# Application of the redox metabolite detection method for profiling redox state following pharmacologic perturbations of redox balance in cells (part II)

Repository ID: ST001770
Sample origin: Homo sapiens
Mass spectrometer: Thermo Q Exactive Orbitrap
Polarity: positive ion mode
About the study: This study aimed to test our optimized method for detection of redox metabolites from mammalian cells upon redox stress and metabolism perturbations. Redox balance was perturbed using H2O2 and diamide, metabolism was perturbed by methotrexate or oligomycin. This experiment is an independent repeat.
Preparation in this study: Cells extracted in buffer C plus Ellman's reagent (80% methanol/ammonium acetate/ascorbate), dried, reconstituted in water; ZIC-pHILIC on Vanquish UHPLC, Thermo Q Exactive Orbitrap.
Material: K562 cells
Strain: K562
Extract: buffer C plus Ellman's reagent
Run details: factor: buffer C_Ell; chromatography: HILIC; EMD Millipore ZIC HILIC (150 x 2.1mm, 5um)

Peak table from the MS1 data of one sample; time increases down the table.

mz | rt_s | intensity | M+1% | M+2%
124.087 | 1147 | 5.5e5 | - | -
170.950 | 1147 | 2.2e5 | - | -
226.904 | 1147 | 1.3e5 | - | -
274.889 | 1147 | 1.3e5 | - | -
235.080 | 1147 | 1.3e5 | - | -
186.912 | 1147 | 1.2e5 | - | -
213.146 | 1147 | 9.0e4 | - | -
359.895 | 1147 | 6.6e4 | - | -
128.949 | 1150 | 7.9e5 | - | -
685.280 | 1150 | 3.5e5 | 27 | -
729.244 | 1150 | 3.1e5 | 39 | -
252.025 | 1150 | 1.9e5 | - | -
707.262 | 1150 | 1.7e5 | - | -
308.885 | 1150 | 1.5e5 | - | -
484.895 | 1150 | 1.2e5 | - | -
647.781 | 1150 | 1.1e5 | - | -
142.948 | 1150 | 1.0e5 | - | -
266.896 | 1150 | 8.0e4 | - | -
176.091 | 1150 | 7.7e4 | - | -
365.125 | 1152 | 1.7e5 | - | -
128.915 | 1152 | 1.5e5 | - | -
256.058 | 1152 | 1.3e5 | - | -
317.191 | 1152 | 1.1e5 | - | -
753.744 | 1152 | 9.7e4 | - | -
268.893 | 1152 | 8.5e4 | - | -
136.950 | 1152 | 7.9e4 | - | -
128.941 | 1152 | 7.2e4 | - | -
162.953 | 1152 | 6.2e4 | - | -
128.949 | 1154 | 3.0e5 | - | -
261.120 | 1154 | 1.1e5 | - | -
773.754 | 1154 | 8.2e4 | - | -
312.907 | 1154 | 7.0e4 | - | -
236.072 | 1154 | 5.0e4 | - | -
177.091 | 1156 | 6.5e4 | - | -
287.221 | 1156 | 4.9e4 | - | -
206.943 | 1158 | 5.8e4 | - | -
128.962 | 1158 | 5.2e4 | - | -
378.878 | 1163 | 4.8e4 | - | -
343.144 | 1165 | 6.9e5 | 25 | -
608.775 | 1165 | 1.2e5 | - | -
146.159 | 1165 | 5.7e4 | - | -
90.091 | 1165 | 4.8e4 | - | -
250.891 | 1167 | 1.1e6 | - | -
290.883 | 1167 | 8.5e5 | - | -
356.855 | 1167 | 5.9e5 | - | -
396.847 | 1167 | 4.6e5 | - | -
462.819 | 1167 | 3.9e5 | - | -
568.783 | 1167 | 2.6e5 | - | -
502.812 | 1167 | 2.1e5 | - | -
334.873 | 1167 | 1.6e5 | - | -
418.855 | 1167 | 1.3e5 | - | -
652.765 | 1167 | 9.3e4 | - | -
224.912 | 1167 | 8.9e4 | - | -
312.891 | 1167 | 6.3e4 | - | -
123.040 | 1167 | 4.9e4 | - | -
306.857 | 1169 | 5.9e5 | - | -
184.920 | 1169 | 5.2e5 | - | -
372.829 | 1169 | 4.3e5 | - | -
412.821 | 1169 | 3.4e5 | - | -
84.911 | 1169 | 8.7e4 | - | -
169.122 | 1169 | 5.3e4 | - | -
284.196 | 1169 | 4.9e4 | - | -
265.179 | 1169 | 4.8e4 | - | -
266.865 | 1171 | 8.6e5 | - | -
200.894 | 1171 | 5.4e5 | - | -
322.831 | 1171 | 4.8e5 | - | -
388.803 | 1171 | 2.9e5 | - | -
268.863 | 1171 | 1.3e5 | - | -
282.839 | 1174 | 8.8e5 | - | -
404.777 | 1174 | 2.1e5 | - | -
542.689 | 1174 | 1.1e5 | - | -
460.744 | 1174 | 1.1e5 | - | -
466.777 | 1174 | 8.9e4 | - | -
444.795 | 1174 | 7.7e4 | - | -
202.892 | 1174 | 7.2e4 | - | -
528.777 | 1174 | 5.3e4 | - | -
344.839 | 1174 | 5.2e4 | - | -
78.956 | 1176 | 5.2e5 | - | -
338.805 | 1176 | 3.9e5 | - | -
420.751 | 1176 | 2.3e5 | - | -
382.795 | 1176 | 1.9e5 | - | -
284.837 | 1176 | 1.8e5 | - | -
558.663 | 1176 | 1.3e5 | - | -
482.751 | 1176 | 1.2e5 | - | -
340.803 | 1176 | 1.2e5 | - | -
520.708 | 1176 | 1.1e5 | - | -
476.718 | 1176 | 1.1e5 | - | -
544.752 | 1176 | 9.6e4 | - | -
782.618 | 1176 | 8.9e4 | - | -
582.707 | 1176 | 8.5e4 | - | -
682.661 | 1176 | 7.1e4 | - | -
384.793 | 1176 | 6.7e4 | - | -
644.707 | 1176 | 6.5e4 | - | -
606.752 | 1176 | 5.9e4 | - | -
80.954 | 1176 | 5.6e4 | - | -
560.661 | 1176 | 5.4e4 | - | -
744.662 | 1176 | 4.9e4 | - | -
260.857 | 1178 | 2.2e5 | - | -
538.680 | 1178 | 8.3e4 | - | -
620.662 | 1178 | 6.8e4 | - | -
720.619 | 1178 | 5.5e4 | - | -
299.816 | 1178 | 5.4e4 | - | -
723.235 | 1178 | 5.1e4 | - | -
216.867 | 1180 | 1.1e6 | - | -
218.865 | 1180 | 2.8e5 | - | -
356.777 | 1180 | 2.6e5 | - | -
498.725 | 1180 | 2.3e5 | - | -
360.813 | 1180 | 2.0e5 | - | -
536.682 | 1180 | 1.8e5 | - | -
622.725 | 1180 | 1.7e5 | - | -
660.681 | 1180 | 1.6e5 | - | -
438.723 | 1180 | 1.5e5 | - | -
636.636 | 1180 | 1.0e5 | - | -
800.592 | 1180 | 8.4e4 | - | -
662.680 | 1180 | 7.5e4 | - | -
674.591 | 1180 | 7.0e4 | - | -
898.549 | 1180 | 6.6e4 | - | -
160.908 | 1180 | 5.7e4 | - | -
774.547 | 1180 | 5.6e4 | - | -
362.811 | 1180 | 5.5e4 | - | -
262.855 | 1180 | 5.3e4 | - | -
354.779 | 1182 | 7.1e5 | - | -
300.811 | 1182 | 5.6e5 | - | -
332.161 | 1182 | 5.6e5 | 21 | 7
398.769 | 1182 | 4.0e5 | - | -
436.725 | 1182 | 3.6e5 | - | -
560.725 | 1182 | 2.0e5 | - | -
460.769 | 1182 | 2.0e5 | - | -
277.094 | 1182 | 1.8e5 | - | -
598.681 | 1182 | 1.6e5 | - | -
574.636 | 1182 | 1.5e5 | - | -
698.636 | 1182 | 1.2e5 | - | -
736.592 | 1182 | 1.1e5 | - | -
760.636 | 1182 | 1.1e5 | - | -
798.592 | 1182 | 1.1e5 | - | -
576.635 | 1182 | 9.7e4 | - | -
836.547 | 1182 | 9.4e4 | - | -
600.679 | 1182 | 8.7e4 | - | -
562.723 | 1182 | 8.5e4 | - | -
500.723 | 1182 | 8.3e4 | - | -
624.723 | 1182 | 7.6e4 | - | -
462.767 | 1182 | 7.3e4 | - | -
638.636 | 1182 | 7.0e4 | - | -
762.635 | 1182 | 6.9e4 | - | -
700.635 | 1182 | 6.8e4 | - | -
838.545 | 1182 | 6.6e4 | - | -
302.809 | 1182 | 5.9e4 | - | -
688.644 | 1182 | 5.6e4 | - | -
164.897 | 1182 | 5.3e4 | - | -
676.589 | 1182 | 4.9e4 | - | -
370.753 | 1184 | 1.1e6 | - | -
96.928 | 1184 | 9.8e5 | - | -
414.743 | 1184 | 9.6e5 | 3 | 41
234.839 | 1184 | 6.4e5 | - | -
476.743 | 1184 | 5.3e5 | - | -
372.751 | 1184 | 4.8e5 | - | -
514.699 | 1184 | 4.1e5 | 13 | 51
452.698 | 1184 | 3.8e5 | - | -
138.919 | 1184 | 3.8e5 | - | -
638.699 | 1184 | 3.2e5 | - | -
614.654 | 1184 | 2.4e5 | - | -
478.741 | 1184 | 2.2e5 | - | -
318.782 | 1184 | 2.2e5 | - | -
578.697 | 1184 | 2.1e5 | - | -
640.697 | 1184 | 1.8e5 | - | -
438.787 | 1184 | 1.7e5 | - | -
714.610 | 1184 | 1.7e5 | - | -
232.040 | 1184 | 1.7e5 | - | -
616.652 | 1184 | 1.5e5 | - | -
400.767 | 1184 | 1.5e5 | - | -
752.566 | 1184 | 1.4e5 | - | -
492.691 | 1184 | 1.3e5 | - | -
592.608 | 1184 | 1.2e5 | - | -
778.609 | 1184 | 1.1e5 | - | -
494.689 | 1184 | 1.0e5 | - | -
194.877 | 1184 | 1.0e5 | - | -
340.829 | 1184 | 9.1e4 | - | -
179.876 | 1184 | 8.6e4 | - | -
236.837 | 1184 | 7.6e4 | - | -
250.843 | 1184 | 7.4e4 | - | -
680.653 | 1184 | 7.0e4 | - | -
418.739 | 1184 | 6.6e4 | - | -
456.695 | 1184 | 6.4e4 | - | -
780.610 | 1184 | 6.2e4 | - | -
738.590 | 1184 | 6.2e4 | - | -
440.786 | 1184 | 6.1e4 | - | -
380.783 | 1184 | 6.0e4 | - | -
127.039 | 1184 | 5.8e4 | - | -
178.865 | 1184 | 5.5e4 | - | -
580.697 | 1184 | 5.5e4 | - | -
677.655 | 1184 | 5.3e4 | - | -
618.652 | 1184 | 5.1e4 | - | -
180.871 | 1187 | 5.5e5 | - | -
278.829 | 1187 | 4.3e5 | - | -
243.980 | 1187 | 4.2e5 | - | -
576.699 | 1187 | 4.1e5 | - | -
338.831 | 1187 | 2.9e5 | - | -
176.869 | 1187 | 2.6e5 | - | -
552.655 | 1187 | 2.4e5 | 26 | 62
454.697 | 1187 | 2.2e5 | - | -
678.653 | 1187 | 2.0e5 | - | -
776.610 | 1187 | 1.8e5 | - | -
652.611 | 1187 | 1.6e5 | - | -
814.567 | 1187 | 1.5e5 | - | -
654.609 | 1187 | 1.1e5 | - | -
538.744 | 1187 | 1.0e5 | - | -
176.865 | 1187 | 9.0e4 | - | -
374.749 | 1187 | 8.5e4 | - | -
172.919 | 1187 | 8.3e4 | - | -
854.521 | 1187 | 8.0e4 | - | -
876.568 | 1187 | 6.7e4 | - | -
916.522 | 1187 | 6.5e4 | - | -
336.810 | 1187 | 6.3e4 | - | -
421.172 | 1187 | 6.2e4 | - | -
280.827 | 1187 | 6.1e4 | - | -
245.978 | 1187 | 6.1e4 | - | -
332.788 | 1187 | 6.0e4 | - | -
176.813 | 1187 | 5.9e4 | - | -
198.898 | 1187 | 5.4e4 | - | -
734.588 | 1187 | 5.1e4 | - | -
540.742 | 1187 | 5.0e4 | - | -
178.867 | 1187 | 4.9e4 | - | -
878.567 | 1187 | 4.8e4 | - | -
94.926 | 1187 | 4.8e4 | - | -
807.578 | 1187 | 4.7e4 | - | -
508.665 | 1189 | 1.4e5 | - | -
254.864 | 1189 | 1.0e5 | - | -
852.522 | 1189 | 8.5e4 | - | -
615.654 | 1189 | 7.9e4 | - | -
696.631 | 1189 | 6.6e4 | 63 | -
525.690 | 1189 | 6.3e4 | - | -
140.917 | 1189 | 6.0e4 | - | -
690.565 | 1189 | 6.0e4 | - | -
914.524 | 1189 | 5.5e4 | - | -
606.668 | 1189 | 4.9e4 | - | -
818.567 | 1189 | 4.8e4 | - | -
676.654 | 1191 | 2.9e5 | - | -
198.923 | 1191 | 1.9e5 | - | -
590.610 | 1191 | 1.5e5 | - | -
716.609 | 1191 | 1.3e5 | - | -
816.565 | 1191 | 1.2e5 | - | -
754.564 | 1191 | 9.2e4 | - | -
510.663 | 1191 | 7.8e4 | - | -
665.632 | 1191 | 6.7e4 | - | -
533.678 | 1191 | 6.6e4 | - | -
790.521 | 1191 | 5.6e4 | - | -
288.006 | 1191 | 5.0e4 | - | -
637.667 | 1191 | 4.9e4 | - | -
222.108 | 1193 | 7.5e4 | - | -
534.676 | 1193 | 6.9e4 | - | -
715.610 | 1193 | 5.2e4 | - | -
792.519 | 1193 | 5.0e4 | - | -
526.690 | 1195 | 4.8e4 | - | -
176.884 | 1197 | 9.5e4 | - | -
720.617 | 1204 | 5.0e4 | - | -
520.708 | 1206 | 6.5e4 | - | -
682.661 | 1206 | 5.3e4 | - | -
582.706 | 1206 | 5.3e4 | - | -
338.805 | 1208 | 2.9e5 | - | -
420.751 | 1208 | 1.6e5 | - | -
382.795 | 1208 | 1.2e5 | - | -
212.851 | 1208 | 8.3e4 | - | -
476.717 | 1208 | 7.4e4 | - | -
482.751 | 1208 | 7.3e4 | - | -
709.932 | 1208 | 7.3e4 | - | -
544.752 | 1208 | 5.7e4 | - | -
422.749 | 1208 | 5.5e4 | - | -
129.138 | 1211 | 9.8e5 | - | -
542.690 | 1211 | 7.5e4 | - | -
174.896 | 1211 | 5.7e4 | - | -
460.744 | 1213 | 6.5e4 | - | -
282.839 | 1215 | 4.8e5 | - | -
404.777 | 1215 | 1.1e5 | - | -
284.837 | 1215 | 1.0e5 | - | -
316.814 | 1215 | 6.4e4 | - | -
366.821 | 1215 | 6.4e4 | - | -
234.833 | 1215 | 5.2e4 | - | -
444.769 | 1215 | 5.1e4 | - | -
274.825 | 1215 | 5.1e4 | - | -
526.716 | 1215 | 4.8e4 | - | -
212.911 | 1215 | 4.7e4 | - | -
200.894 | 1217 | 2.1e5 | - | -
322.831 | 1217 | 1.8e5 | - | -
196.878 | 1217 | 8.4e4 | - | -
238.890 | 1217 | 7.5e4 | - | -
218.859 | 1217 | 6.7e4 | - | -
266.865 | 1219 | 3.0e5 | - | -
428.795 | 1219 | 5.5e4 | - | -
300.840 | 1222 | 7.4e4 | - | -
388.803 | 1222 | 7.2e4 | - | -
146.171 | 1222 | 5.9e4 | - | -
306.857 | 1224 | 1.3e5 | - | -
234.869 | 1224 | 8.1e4 | - | -
234.922 | 1224 | 5.6e4 | - | -
119.085 | 1226 | 1.1e5 | - | -
146.925 | 1226 | 9.6e4 | - | -
196.938 | 1226 | 8.0e4 | - | -
178.903 | 1226 | 7.6e4 | - | -
372.829 | 1226 | 6.4e4 | - | -
222.917 | 1226 | 5.5e4 | - | -
258.852 | 1226 | 5.0e4 | - | -
340.832 | 1226 | 5.0e4 | - | -
90.091 | 1230 | 5.0e4 | - | -
128.953 | 1233 | 7.8e5 | - | -
709.933 | 1233 | 6.5e4 | - | -
212.084 | 1241 | 5.1e4 | - | -
128.953 | 1243 | 8.6e5 | - | -
146.159 | 1248 | 5.7e4 | - | -
